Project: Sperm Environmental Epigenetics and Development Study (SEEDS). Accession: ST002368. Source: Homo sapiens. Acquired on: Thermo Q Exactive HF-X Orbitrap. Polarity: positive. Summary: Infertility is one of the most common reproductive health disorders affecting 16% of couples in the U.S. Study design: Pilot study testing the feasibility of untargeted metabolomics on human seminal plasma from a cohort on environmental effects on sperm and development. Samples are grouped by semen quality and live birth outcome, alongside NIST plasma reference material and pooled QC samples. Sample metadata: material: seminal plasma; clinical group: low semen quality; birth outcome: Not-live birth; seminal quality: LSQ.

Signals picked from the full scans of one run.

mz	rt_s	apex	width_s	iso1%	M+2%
150.9690	4	1.6e7	5	-	-
104.1071	4	1.4e7	9	-	-
167.9717	4	6.0e6	28	-	-
227.9384	4	2.3e6	27	-	-
86.0965	4	1.9e6	32	-	-
85.0285	4	1.8e6	31	-	-
102.0915	4	1.7e6	28	-	-
122.9741	4	1.6e6	27	-	-
152.9693	4	1.5e6	31	-	-
139.9768	4	1.1e6	27	-	-
97.0398	4	7.6e5	30	-	-
102.9704	5	2.2e7	15	-	-
120.9810	5	1.5e7	14	-	-
90.0915	5	4.3e6	29	-	-
172.9926	5	3.9e6	17	-	-
84.0445	5	2.8e6	32	-	-
213.9228	5	1.8e6	27	-	-
81.0700	5	1.8e6	32	-	-
102.0551	5	1.5e6	30	-	-
134.9580	5	1.1e6	31	-	-
153.9561	6	2.7e6	27	-	-
158.9769	6	9.1e5	27	-	-
118.1227	11	1.8e7	24	6	-
73.0649	11	1.3e7	25	-	-
84.9598	11	1.1e7	11	-	-
87.0805	11	4.4e6	31	-	-
97.0077	11	1.5e6	27	-	-
90.0551	11	1.1e6	30	-	-
103.0755	11	6.7e5	29	-	-
90.9478	17	7.0e6	14	-	-
136.9533	19	2.0e7	28	-	-
150.9690	19	1.5e7	18	-	-
132.9584	19	1.3e7	15	-	-
99.0805	19	5.6e6	31	-	-
164.9483	19	3.6e6	28	-	-
164.9846	19	2.8e6	28	-	-
191.9721	19	2.4e6	28	-	-
178.9639	19	1.4e6	28	-	-
104.0707	19	8.5e5	30	-	-
100.1122	19	6.6e5	27	-	-
104.1071	20	1.5e7	15	6	-
120.9809	20	1.5e7	11	-	-
84.9598	20	1.2e7	16	-	-
91.0391	20	9.0e6	32	-	-
83.0217	20	3.4e6	24	-	-
101.0962	20	3.1e6	31	-	-
187.0082	20	1.7e6	28	-	-
225.0430	20	1.7e6	31	-	-
99.0418	20	1.1e6	27	-	-
89.0598	20	9.6e5	31	-	-
141.0140	20	6.7e5	27	-	-
102.9703	22	2.1e7	10	-	-
90.9768	22	1.4e6	27	-	-
148.9739	22	8.9e5	31	-	-
223.0637	26	2.1e7	26	-	-
297.0825	26	6.3e6	31	-	-
264.1679	27	8.2e6	6	29	-
243.4732	27	3.8e6	4	-	-
255.1626	27	1.8e6	6	-	-
86.0601	27	7.6e5	30	-	-
85.5903	29	2.4e7	5	-	-
165.1311	29	9.4e6	7	24	-
79.5863	29	8.5e6	5	-	-
72.0809	29	5.9e6	6	-	-
71.5747	29	4.8e6	5	-	-
168.1364	29	4.3e6	5	-	-
176.0918	29	3.9e6	6	-	-
159.1311	29	3.8e6	6	-	-
186.1966	29	3.5e6	5	-	-
172.1809	29	3.5e6	6	-	-
165.6231	29	3.3e6	6	-	-
98.0965	29	2.8e6	7	-	-
213.2074	29	2.3e6	6	-	-
247.1890	29	2.3e6	6	37	-
70.0652	29	2.3e6	6	-	-
105.0030	29	2.3e6	29	-	-
158.0811	29	1.9e6	6	-	-
156.6179	29	1.9e6	6	-	-
227.2230	29	1.7e6	7	-	-
183.6404	29	1.4e6	6	-	-
204.6627	29	1.4e6	5	-	-
97.0285	29	1.3e6	8	-	-
249.1626	29	1.3e6	6	-	-
110.0965	29	1.2e6	5	-	-
190.1312	29	1.1e6	6	-	-
158.1653	29	1.0e6	6	-	-
126.6073	29	9.9e5	6	-	-
236.6436	29	9.0e5	5	-	-
128.5711	29	8.3e5	6	-	-
269.2335	29	7.5e5	5	-	-
171.1003	29	2.5e7	4	-	-
101.0085	29	2.1e7	4	-	-
365.2758	29	1.4e7	8	17	-
133.0347	29	1.4e7	4	-	-
151.0089	29	1.4e7	4	-	-
137.0296	29	1.2e7	4	-	-
147.0140	29	1.1e7	4	-	-
88.9903	29	1.1e7	4	-	-
161.0122	29	1.0e7	4	-	-
228.1217	29	1.0e7	3	-	-
